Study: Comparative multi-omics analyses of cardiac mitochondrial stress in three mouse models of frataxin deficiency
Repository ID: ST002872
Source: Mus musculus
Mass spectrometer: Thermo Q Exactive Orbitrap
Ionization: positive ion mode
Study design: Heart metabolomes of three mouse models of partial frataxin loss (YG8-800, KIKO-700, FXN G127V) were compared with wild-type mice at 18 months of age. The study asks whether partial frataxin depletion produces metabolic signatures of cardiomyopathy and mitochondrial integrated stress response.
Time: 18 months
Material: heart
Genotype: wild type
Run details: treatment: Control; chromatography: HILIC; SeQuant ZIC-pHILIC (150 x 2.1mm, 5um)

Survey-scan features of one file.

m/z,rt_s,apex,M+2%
168.946,396,4.6e4,-
250.079,396,4.5e4,-
202.155,398,9.6e4,-
241.049,398,3.2e4,-
186.123,399,1.4e5,-
140.070,399,3.4e4,-
164.136,399,3.0e4,-
208.133,399,2.9e4,-
258.170,400,2.4e5,-
169.061,400,1.1e5,-
144.982,400,1.1e5,-
190.155,400,3.8e4,-
244.111,400,2.6e4,-
219.170,402,5.2e4,-
146.980,402,4.8e4,-
165.102,402,4.0e4,-
274.139,402,2.7e4,-
179.126,403,6.6e4,-
207.170,403,5.3e4,-
328.222,403,5.3e4,-
284.146,403,2.8e4,-
304.222,404,1.4e5,-
134.129,404,9.6e4,-
207.112,404,9.1e4,-
397.110,404,7.7e4,-
270.058,404,5.1e4,-
151.136,404,4.9e4,-
259.173,404,3.9e4,-
268.008,404,3.7e4,-
213.123,404,3.4e4,-
196.064,404,3.1e4,-
146.165,404,2.8e4,-
174.149,404,2.7e4,-
107.049,404,2.6e4,-
136.062,405,4.1e5,-
118.065,405,2.2e5,-
144.081,405,1.9e5,12
190.086,405,7.0e4,-
352.061,405,6.8e4,-
295.027,405,4.9e4,-
131.049,405,4.8e4,-
167.083,405,4.3e4,-
421.137,405,3.1e4,-
140.068,405,3.1e4,-
416.142,405,2.7e4,-
457.118,405,2.7e4,-
289.103,407,1.0e5,18
311.085,407,8.3e4,-
103.054,407,7.9e4,-
149.060,407,7.1e4,-
292.053,407,7.0e4,-
250.043,407,4.2e4,-
226.024,407,3.8e4,-
207.081,407,3.1e4,-
98.057,408,3.2e5,-
116.107,408,9.6e4,-
205.120,408,7.9e4,-
139.084,408,7.5e4,-
166.092,408,7.1e4,-
336.042,408,6.8e4,-
85.028,408,5.8e4,-
237.086,408,3.6e4,-
77.073,408,3.6e4,-
148.982,409,1.4e5,-
134.117,409,4.5e4,-
200.997,409,3.9e4,-
164.067,409,3.8e4,-
188.128,409,3.1e4,-
227.139,409,3.0e4,-
148.097,411,1.4e5,-
186.185,411,4.0e4,-
141.066,411,2.7e4,-
149.023,411,2.7e4,-
85.028,412,2.2e5,-
193.154,412,1.2e5,-
392.287,412,3.4e4,-
181.014,412,3.1e4,-
190.008,412,3.1e4,-
139.086,412,3.0e4,-
290.207,412,2.6e4,-
192.102,413,3.4e4,-
279.191,414,1.7e5,-
180.102,414,7.1e4,-
152.070,414,7.0e4,-
100.111,416,1.3e5,-
166.054,416,8.9e4,-
106.086,417,9.0e4,-
318.077,417,8.2e4,-
133.099,417,7.0e4,-
167.031,418,2.2e5,-
132.096,418,1.1e5,-
429.220,418,3.8e4,-
154.086,418,2.7e4,-
176.066,419,4.2e5,-
102.091,419,2.0e5,-
184.063,419,1.8e5,-
242.079,419,1.6e5,-
460.223,419,1.1e5,-
204.833,419,9.6e4,-
258.069,419,8.8e4,-
